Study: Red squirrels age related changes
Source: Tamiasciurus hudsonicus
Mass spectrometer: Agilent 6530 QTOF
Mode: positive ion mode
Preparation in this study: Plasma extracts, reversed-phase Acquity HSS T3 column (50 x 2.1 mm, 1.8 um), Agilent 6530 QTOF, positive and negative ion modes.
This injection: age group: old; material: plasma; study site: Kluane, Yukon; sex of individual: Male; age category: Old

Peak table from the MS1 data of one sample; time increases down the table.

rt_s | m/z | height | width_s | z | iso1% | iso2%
1142 | 121.101 | 9.1e3 | 5 | 1 | 14 | -
1142 | 83.087 | 5.8e3 | 5 | 1 | 7 | -
1142 | 109.102 | 5.5e3 | 5 | - | - | -
1142 | 149.133 | 5.5e3 | 5 | - | - | -
1142 | 97.989 | 4.7e3 | 3 | - | - | -
1142 | 145.088 | 3.3e3 | 4 | - | - | -
1142 | 226.217 | 3.0e3 | 5 | - | - | -
1142 | 477.301 | 1.3e4 | 5 | 1 | 33 | -
1142 | 153.591 | 6.2e3 | 5 | - | - | -
1143 | 265.169 | 4.8e3 | 6 | - | - | -
1144 | 140.994 | 3.3e3 | 9 | - | - | -
1145 | 479.337 | 1.1e4 | 4 | 1 | 33 | 8
1145 | 519.330 | 1.1e4 | 5 | 1 | 35 | 8
1145 | 319.194 | 5.4e3 | 5 | - | - | -
1145 | 461.327 | 3.5e3 | 3 | 1 | 38 | -
1147 | 265.176 | 6.4e3 | 6 | 1 | 20 | -
1147 | 445.293 | 2.9e3 | 5 | 1 | 35 | -
1148 | 387.289 | 5.1e3 | 4 | 1 | 29 | -
1148 | 143.959 | 9.1e3 | 10 | - | - | -
1150 | 142.967 | 4.7e3 | 75 | - | - | -
1150 | 343.225 | 2.9e3 | 6 | 1 | 28 | -
1151 | 140.987 | 2.8e3 | 6 | - | - | -
1152 | 139.966 | 3.1e3 | 119 | - | - | -
1152 | 128.988 | 7.3e3 | 443 | - | - | -
1153 | 343.296 | 9.3e3 | 5 | 1 | 28 | -
1154 | 357.205 | 4.8e3 | 5 | 1 | 25 | -
1154 | 413.267 | 8.7e3 | 4 | 1 | 26 | -
1154 | 391.284 | 6.3e3 | 5 | 1 | 28 | -
1155 | 168.983 | 3.1e3 | 177 | - | - | -
1156 | 353.230 | 4.9e3 | 6 | - | - | -
1156 | 295.218 | 3.0e3 | 7 | - | - | -
1156 | 167.142 | 3.0e3 | 6 | - | - | -
1157 | 311.155 | 1.3e4 | 5 | 1 | 20 | -
1157 | 121.101 | 9.2e3 | 5 | - | - | -
1157 | 95.086 | 7.0e3 | 5 | 1 | 12 | -
1157 | 246.175 | 5.7e3 | 4 | 2 | 33 | -
1157 | 109.101 | 5.7e3 | 5 | 1 | 13 | -
1157 | 97.989 | 3.9e3 | 3 | - | - | -
1157 | 244.228 | 1.6e4 | 5 | 1 | 18 | -
1157 | 144.586 | 1.1e4 | 5 | - | - | -
1157 | 83.086 | 5.9e3 | 5 | - | - | -
1157 | 153.592 | 5.7e3 | 4 | 2 | 19 | -
1157 | 149.132 | 5.0e3 | 5 | - | - | -
1157 | 107.086 | 4.1e3 | 5 | - | - | -
1157 | 327.127 | 2.8e3 | 4 | 1 | 25 | -
1158 | 151.148 | 7.4e3 | 5 | 1 | 13 | -
1158 | 186.984 | 3.8e3 | 42 | 1 | 15 | -
1158 | 258.243 | 3.1e3 | 6 | 1 | 20 | -
1158 | 145.086 | 3.0e3 | 5 | - | - | -
1158 | 395.204 | 3.4e3 | 3 | - | - | -
1161 | 233.190 | 6.5e3 | 5 | 1 | 22 | -
1162 | 158.010 | 2.8e3 | 38 | - | - | -
1162 | 281.175 | 4.8e3 | 5 | 1 | 16 | -
1162 | 140.993 | 3.1e3 | 4 | - | - | -
1163 | 299.164 | 7.9e3 | 4 | 1 | 22 | -
1165 | 523.187 | 4.4e3 | 5 | 1 | 30 | -
1166 | 439.234 | 1.2e4 | 5 | - | - | -
1166 | 137.060 | 1.2e4 | 5 | 1 | 13 | 7
1166 | 456.260 | 9.8e3 | 5 | 1 | 32 | -
1166 | 239.096 | 6.7e3 | 6 | 2 | 26 | -
1166 | 263.201 | 5.8e3 | 6 | 1 | 21 | -
1166 | 493.152 | 3.2e3 | 6 | 1 | 30 | -
1166 | 403.214 | 2.8e3 | 5 | 1 | 27 | -
1166 | 313.094 | 2.7e3 | 4 | - | - | -
1166 | 400.307 | 3.7e3 | 6 | 1 | 32 | -
1167 | 239.094 | 7.0e3 | 5 | 2 | 25 | -
1167 | 265.179 | 3.9e3 | 7 | - | - | -
1167 | 437.197 | 3.1e3 | 4 | 1 | 37 | -
1168 | 273.183 | 4.3e3 | 8 | 1 | 25 | -
1168 | 299.201 | 1.4e4 | 5 | 1 | 25 | 6
1169 | 143.996 | 3.7e3 | 5 | - | - | -
1169 | 258.244 | 2.9e3 | 5 | - | - | -
1170 | 335.221 | 8.5e3 | 10 | 1 | 21 | -
1170 | 267.160 | 6.0e3 | 3 | - | - | -
1170 | 357.206 | 4.6e3 | 3 | 1 | 22 | -
1171 | 331.190 | 6.8e3 | 5 | 1 | 28 | -
1171 | 293.209 | 3.7e3 | 5 | 1 | 22 | -
1171 | 309.206 | 4.7e3 | 5 | 1 | 28 | -
1172 | 235.168 | 4.5e3 | 6 | - | - | -
1173 | 97.969 | 6.0e3 | 110 | - | - | -
1174 | 512.336 | 1.3e4 | 5 | 1 | 34 | -
1174 | 275.645 | 2.8e3 | 6 | - | - | -
1175 | 359.218 | 3.8e3 | 6 | 1 | 28 | -
1176 | 359.221 | 3.5e3 | 4 | 1 | 31 | -
1177 | 251.171 | 2.6e3 | 3 | - | - | -
1178 | 303.159 | 1.1e4 | 5 | 1 | 21 | -
1178 | 263.167 | 2.8e3 | 4 | - | - | -
1180 | 534.320 | 6.1e3 | 5 | 1 | 32 | -
1180 | 273.184 | 2.8e3 | 6 | - | - | -
1181 | 289.180 | 3.0e3 | 14 | - | - | -
1181 | 565.306 | 8.2e3 | 5 | 1 | 31 | 9
1181 | 983.680 | 3.6e3 | 4 | 1 | 75 | -
1183 | 311.221 | 3.4e3 | 12 | - | - | -
1184 | 293.210 | 5.7e3 | 7 | 1 | 22 | -
1184 | 333.205 | 6.4e3 | 11 | - | - | -
1184 | 606.339 | 4.6e3 | 8 | 1 | 42 | 18
1185 | 158.011 | 3.0e3 | 92 | - | - | -
1185 | 301.216 | 3.3e3 | 7 | 1 | 26 | -
1186 | 277.182 | 4.2e3 | 6 | 1 | 28 | -
1186 | 513.321 | 3.4e3 | 4 | 1 | 34 | -
1187 | 291.196 | 1.8e4 | 5 | 1 | 21 | -
1187 | 267.194 | 6.9e3 | 5 | 1 | 16 | -
1187 | 479.337 | 5.4e3 | 4 | 1 | 26 | -
1187 | 501.318 | 3.1e3 | 5 | 1 | 43 | -
1188 | 227.201 | 4.7e3 | 5 | 1 | 18 | -
1189 | 435.200 | 6.9e3 | 5 | 1 | 28 | -
1189 | 297.207 | 4.6e3 | 4 | - | - | -
1190 | 325.203 | 2.7e3 | 9 | - | - | -
1191 | 357.204 | 5.7e3 | 4 | 1 | 26 | -
1191 | 221.153 | 5.8e3 | 5 | 1 | 20 | -
1191 | 357.207 | 5.4e3 | 6 | 1 | 18 | -
1191 | 199.169 | 3.0e3 | 5 | - | - | -
1192 | 261.147 | 5.6e3 | 4 | - | - | -
1192 | 534.320 | 5.1e3 | 7 | 1 | 37 | 14
1192 | 167.013 | 7.6e3 | 444 | - | - | -
1193 | 140.994 | 3.3e3 | 36 | - | - | -
1193 | 263.169 | 3.1e3 | 4 | - | - | -
1194 | 332.281 | 5.5e3 | 5 | - | - | -
1196 | 253.183 | 3.3e3 | 5 | - | - | -
1196 | 365.230 | 2.7e3 | 9 | - | - | -
1197 | 279.197 | 2.8e3 | 6 | - | - | -
1198 | 265.179 | 5.7e3 | 6 | 1 | 18 | -
1198 | 251.168 | 5.1e3 | 3 | - | - | -
1199 | 301.179 | 1.1e4 | 4 | 1 | 21 | -
1199 | 296.222 | 8.7e3 | 5 | 1 | 29 | -
1199 | 420.278 | 7.5e3 | 5 | - | - | -
1199 | 185.154 | 3.4e3 | 4 | - | - | -
1199 | 536.336 | 4.8e3 | 6 | 1 | 40 | -
1199 | 185.152 | 3.1e3 | 7 | - | - | -
1200 | 558.318 | 3.7e3 | 6 | 1 | 43 | 28
1201 | 309.127 | 4.0e3 | 6 | - | - | -
1201 | 371.205 | 1.8e4 | 5 | 1 | 22 | -
1201 | 851.550 | 7.0e3 | 4 | 1 | 57 | 22
1201 | 519.308 | 4.1e3 | 4 | 1 | 38 | -
1201 | 581.284 | 3.9e3 | 5 | 1 | 35 | -
1201 | 379.248 | 2.9e3 | 6 | - | - | -
1201 | 357.204 | 2.7e3 | 5 | - | - | -
1202 | 961.698 | 1.8e4 | 3 | 1 | 62 | 25
1202 | 606.332 | 1.2e4 | 6 | 1 | 45 | 14
1202 | 445.332 | 1.1e4 | 5 | 1 | 32 | -
1202 | 463.342 | 1.0e4 | 5 | - | - | -
1202 | 339.251 | 9.7e3 | 5 | 1 | 25 | -
1202 | 299.120 | 7.1e3 | 6 | 1 | 20 | -
1202 | 622.304 | 6.6e3 | 6 | 1 | 41 | -
1202 | 526.410 | 6.2e3 | 5 | 1 | 37 | -
1202 | 691.446 | 5.8e3 | 4 | 1 | 52 | 17
1202 | 597.334 | 3.8e3 | 6 | - | - | -
1202 | 331.210 | 3.4e3 | 6 | - | - | -
1202 | 598.326 | 3.3e3 | 6 | - | - | -
1202 | 743.506 | 3.3e3 | 3 | 2 | 86 | -
1202 | 349.237 | 2.8e3 | 4 | - | - | -
1202 | 366.247 | 2.8e3 | 6 | - | - | -
1202 | 738.439 | 2.8e3 | 4 | 1 | 58 | -
1202 | 252.128 | 6.9e3 | 6 | - | - | -
1202 | 612.292 | 3.9e3 | 6 | - | - | -
1202 | 268.102 | 3.6e3 | 7 | - | - | -
1202 | 351.233 | 2.7e3 | 6 | - | - | -
1203 | 512.396 | 4.6e3 | 5 | 1 | 37 | -
1203 | 624.312 | 3.7e3 | 5 | - | - | -
1203 | 299.257 | 3.1e3 | 6 | - | - | -
1203 | 561.296 | 3.1e3 | 6 | 1 | 32 | -
1204 | 281.176 | 2.9e3 | 6 | - | - | -
1205 | 485.326 | 2.8e3 | 5 | 1 | 46 | -
1206 | 525.318 | 6.0e3 | 5 | 1 | 40 | 12
1206 | 372.311 | 3.6e3 | 6 | 1 | 30 | -
1206 | 140.990 | 3.0e3 | 8 | - | - | -
1207 | 289.178 | 4.2e3 | 4 | - | - | -
1207 | 261.148 | 3.4e3 | 7 | 1 | 25 | -
1207 | 534.320 | 2.9e3 | 5 | 1 | 29 | -
1207 | 239.165 | 2.7e3 | 5 | - | - | -
1208 | 267.193 | 5.0e3 | 6 | - | - | -
1208 | 464.285 | 1.6e4 | 10 | 1 | 31 | -
1208 | 311.222 | 1.1e4 | 5 | 1 | 24 | 12
1208 | 538.253 | 4.8e3 | 10 | 1 | 32 | -
1208 | 227.200 | 3.2e3 | 6 | - | - | -
1209 | 293.211 | 9.8e3 | 5 | 1 | 21 | -
1209 | 522.287 | 7.3e3 | 10 | 1 | 39 | 17
1211 | 432.332 | 5.8e3 | 5 | 1 | 35 | 10
1212 | 129.054 | 5.0e3 | 6 | - | - | -
1212 | 221.154 | 4.8e3 | 5 | - | - | -
1212 | 259.190 | 4.3e3 | 5 | 1 | 24 | -
1212 | 142.968 | 4.2e3 | 50 | - | - | -
1212 | 147.066 | 3.6e3 | 4 | - | - | -
1212 | 399.182 | 2.9e3 | 5 | - | - | -
1213 | 511.339 | 3.3e3 | 5 | 1 | 37 | -
1213 | 305.173 | 3.1e3 | 6 | - | - | -
1213 | 249.185 | 1.3e4 | 5 | 1 | 19 | -
1213 | 365.230 | 4.4e3 | 13 | - | - | -
1213 | 365.138 | 4.3e3 | 5 | - | - | -
1213 | 271.169 | 3.5e3 | 6 | - | - | -
1214 | 301.144 | 5.8e3 | 6 | 1 | 26 | -
1214 | 357.277 | 5.5e3 | 7 | 1 | 30 | -
1214 | 334.208 | 5.1e3 | 4 | - | - | -
1214 | 415.284 | 3.5e3 | 4 | - | - | -
1215 | 241.181 | 1.6e4 | 5 | 1 | 16 | -
1215 | 334.211 | 5.0e3 | 6 | - | - | -
1215 | 357.280 | 4.9e3 | 6 | 1 | 33 | -
1215 | 295.226 | 4.4e3 | 7 | 1 | 32 | -
1215 | 181.159 | 3.7e3 | 5 | 1 | 16 | -
1215 | 223.169 | 3.3e3 | 4 | - | - | -
